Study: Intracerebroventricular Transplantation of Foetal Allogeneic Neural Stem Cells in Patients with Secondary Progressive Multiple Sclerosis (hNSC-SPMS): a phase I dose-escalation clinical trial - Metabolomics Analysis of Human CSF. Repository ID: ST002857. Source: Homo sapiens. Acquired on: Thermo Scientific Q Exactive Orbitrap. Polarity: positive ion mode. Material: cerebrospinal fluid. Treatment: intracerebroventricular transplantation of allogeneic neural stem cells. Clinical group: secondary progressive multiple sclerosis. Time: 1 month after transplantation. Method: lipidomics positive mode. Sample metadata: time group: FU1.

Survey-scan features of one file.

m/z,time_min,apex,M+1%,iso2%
288.0300,0.52,4.2e4,-,-
228.9834,0.52,3.1e4,-,-
426.9870,0.54,2.0e5,-,-
353.0696,0.54,1.4e5,-,-
222.0050,0.54,9.2e4,-,-
617.0047,0.54,5.1e4,-,-
540.1464,0.54,2.3e4,-,-
330.0085,0.56,1.6e5,-,-
527.9604,0.56,3.2e4,-,-
241.0359,0.58,6.3e4,-,-
370.9953,0.58,5.3e4,-,-
347.1826,0.58,3.8e4,-,-
535.0013,0.60,5.0e4,-,-
345.9881,0.60,4.9e4,-,-
415.0521,0.60,4.8e4,-,-
362.9567,0.60,3.7e4,-,-
509.9935,0.60,3.3e4,-,-
355.0279,0.62,1.5e5,-,-
288.9919,0.62,1.3e5,17,-
361.0357,0.62,8.4e4,-,-
452.9980,0.62,7.8e4,-,-
281.9518,0.62,4.3e4,-,-
505.1983,0.62,3.6e4,-,-
225.1483,0.62,3.3e4,-,-
357.0247,0.62,3.1e4,-,-
457.1982,0.62,3.0e4,-,-
140.0681,0.62,2.4e4,-,-
427.9912,0.62,2.4e4,-,-
206.9888,0.62,2.1e4,-,-
391.0908,0.65,5.4e4,-,-
198.9889,0.65,5.0e4,-,-
415.1513,0.65,5.0e4,-,-
183.0115,0.65,4.5e4,-,-
358.0660,0.65,2.7e4,-,-
367.2452,0.65,2.3e4,-,-
369.2622,0.65,2.2e4,-,-
345.0465,0.67,1.4e5,-,-
339.0424,0.67,9.7e4,-,-
367.0410,0.67,5.9e4,-,-
301.0117,0.67,5.7e4,-,-
345.0589,0.67,5.5e4,-,-
385.1192,0.67,4.9e4,-,-
407.1013,0.67,4.2e4,-,-
487.2798,0.67,3.7e4,-,-
347.0442,0.67,3.3e4,-,-
671.2172,0.67,2.6e4,-,-
156.1019,0.67,2.1e4,-,-
237.0791,0.67,2.1e4,-,-
309.2058,0.69,1.9e5,-,-
279.0299,0.69,1.1e5,-,-
361.0238,0.69,5.7e4,-,-
367.0285,0.69,4.5e4,-,-
154.0974,0.69,3.5e4,-,-
185.1285,0.69,2.5e4,-,-
239.1488,0.69,1.9e4,-,-
466.9798,0.71,2.5e4,-,-
762.1786,0.71,2.2e4,-,-
243.1190,0.71,1.8e4,-,-
290.9897,0.71,1.8e4,-,-
289.0588,0.75,2.9e5,-,-
271.0481,0.75,2.8e5,-,-
228.0211,0.75,2.7e5,-,-
284.1209,0.75,2.7e5,-,-
266.0692,0.75,2.6e5,-,-
285.1174,0.75,2.0e5,-,-
329.1263,0.75,2.0e5,-,-
229.0189,0.75,1.9e5,-,-
249.0577,0.75,1.9e5,-,-
397.0830,0.75,1.8e5,34,-
230.0005,0.75,1.5e5,-,-
251.0368,0.75,1.4e5,-,-
137.7192,0.75,1.3e5,-,-
209.0115,0.75,1.2e5,-,-
266.0867,0.75,1.2e5,-,-
286.0995,0.75,1.1e5,-,-
252.0348,0.75,9.7e4,-,-
230.9806,0.75,9.5e4,-,-
375.0300,0.75,9.2e4,-,-
302.0572,0.75,8.6e4,-,-
287.0968,0.75,8.0e4,-,-
210.9907,0.75,7.9e4,-,-
253.0159,0.75,7.6e4,-,-
192.9795,0.75,6.8e4,-,-
357.1391,0.75,6.4e4,-,-
253.9963,0.75,6.4e4,-,-
419.0777,0.75,6.1e4,-,-
289.0760,0.75,6.1e4,-,-
208.0314,0.75,6.0e4,-,-
303.0553,0.75,6.0e4,-,-
288.0784,0.75,5.9e4,-,-
247.0116,0.75,5.9e4,-,-
191.0004,0.75,5.6e4,-,-
268.0888,0.75,5.5e4,-,-
419.0656,0.75,5.4e4,-,-
413.0606,0.75,5.3e4,-,-
270.0682,0.75,5.2e4,-,-
179.8769,0.75,4.8e4,-,-
209.0289,0.75,4.8e4,-,-
271.0654,0.75,4.2e4,-,-
327.1469,0.75,2.7e4,-,-
221.1173,0.75,2.6e4,-,-
168.1132,0.75,2.0e4,-,-
334.1159,0.77,1.9e5,-,-
338.1084,0.77,1.7e5,29,-
331.1055,0.77,1.7e5,-,-
265.0895,0.77,1.3e5,-,-
359.1188,0.77,1.1e5,-,-
230.9982,0.77,9.1e4,-,-
284.0294,0.77,6.1e4,-,-
254.0141,0.77,6.1e4,-,-
308.1165,0.77,4.5e4,-,-
371.3156,0.77,2.7e4,-,-
568.9991,0.77,2.0e4,-,-
519.1966,0.79,2.7e5,31,-
529.2909,0.79,1.1e5,34,-
206.0774,0.79,7.1e4,-,-
472.9807,0.79,3.8e4,-,-
183.0979,0.79,3.0e4,-,-
272.0480,0.79,2.6e4,-,-
155.1178,0.79,2.1e4,-,-
191.0917,0.79,1.9e4,-,-
295.1174,0.82,2.5e5,-,-
135.0803,0.82,1.8e5,-,-
488.3001,0.82,1.3e5,45,-
516.3320,0.82,1.2e5,42,-
490.2800,0.82,1.1e5,-,-
504.2961,0.82,9.4e4,38,-
455.2533,0.82,7.5e4,43,-
166.0544,0.82,4.3e4,-,-
471.0182,0.82,4.0e4,-,-
546.3055,0.82,2.7e4,-,-
384.9765,0.82,2.6e4,-,-
130.1591,0.82,2.1e4,-,-
183.0615,0.84,1.0e5,-,-
227.1059,0.84,6.3e4,-,-
300.2894,0.84,5.0e4,-,-
431.0040,0.84,4.3e4,-,-
158.1176,0.84,3.0e4,-,-
611.1661,0.84,2.6e4,-,-
220.9711,0.84,2.6e4,-,-
297.2424,0.84,2.1e4,-,-
228.2323,0.84,2.0e4,-,-
350.0018,0.84,2.0e4,-,-
204.0901,0.86,3.9e4,-,-
282.2792,0.86,1.9e4,-,-
242.0892,0.86,1.8e4,-,-
199.0390,0.88,4.9e4,-,-
249.1849,0.88,3.9e4,-,-
513.0062,0.88,3.1e4,-,-
206.1751,0.88,2.4e4,-,-
186.1489,0.88,1.9e4,-,-
222.0551,0.90,6.6e4,-,-
486.9956,0.90,4.0e4,-,-
146.1175,0.90,2.9e4,-,-
183.1130,0.90,1.9e4,-,-
341.0010,0.90,1.7e4,-,-
353.0695,0.92,6.1e4,-,-
269.2473,0.92,2.8e4,-,-
569.1922,0.92,2.6e4,-,-
348.0391,0.92,2.0e4,-,-
142.0349,0.94,1.6e5,-,-
404.9933,0.94,5.2e4,-,-
173.1285,0.94,4.3e4,-,-
160.0455,0.94,3.9e4,-,-
431.3154,0.94,3.0e4,-,-
443.2534,0.94,2.7e4,-,-
328.3211,0.94,1.9e4,-,-
486.0949,0.97,8.9e4,-,-
202.1287,0.97,3.7e4,-,-
146.1539,0.97,2.1e4,-,-
381.1669,0.97,1.9e4,-,-
225.0718,0.97,1.9e4,-,-
300.0239,0.97,1.6e4,-,-
442.2280,0.97,1.6e4,-,-
325.2010,0.99,5.9e4,-,-
179.0764,0.99,4.7e4,-,-
226.1091,0.99,4.4e4,-,-
335.1255,0.99,4.1e4,-,-
427.0887,0.99,2.9e4,-,-
397.1413,0.99,2.8e4,-,-
489.2248,0.99,2.3e4,-,-
420.9700,0.99,2.1e4,-,-
208.1333,0.99,1.7e4,-,-
194.1179,0.99,1.7e4,-,-
162.0665,0.99,1.6e4,-,-
457.1986,0.99,1.6e4,-,-
389.0153,1.01,5.7e4,34,33
349.0006,1.01,5.7e4,-,-
431.0677,1.01,4.7e4,-,-
363.1564,1.01,2.2e4,-,-
182.0663,1.01,1.8e4,-,-
195.0541,1.01,1.6e4,-,-
241.0858,1.03,1.6e5,-,-
202.0560,1.03,3.8e4,-,-
505.0867,1.03,2.2e4,-,-
218.0330,1.03,2.0e4,-,-
413.0730,1.05,2.7e5,24,16
429.0472,1.05,8.2e4,25,27
301.1407,1.05,4.1e4,-,-
143.0357,1.05,2.5e4,-,-
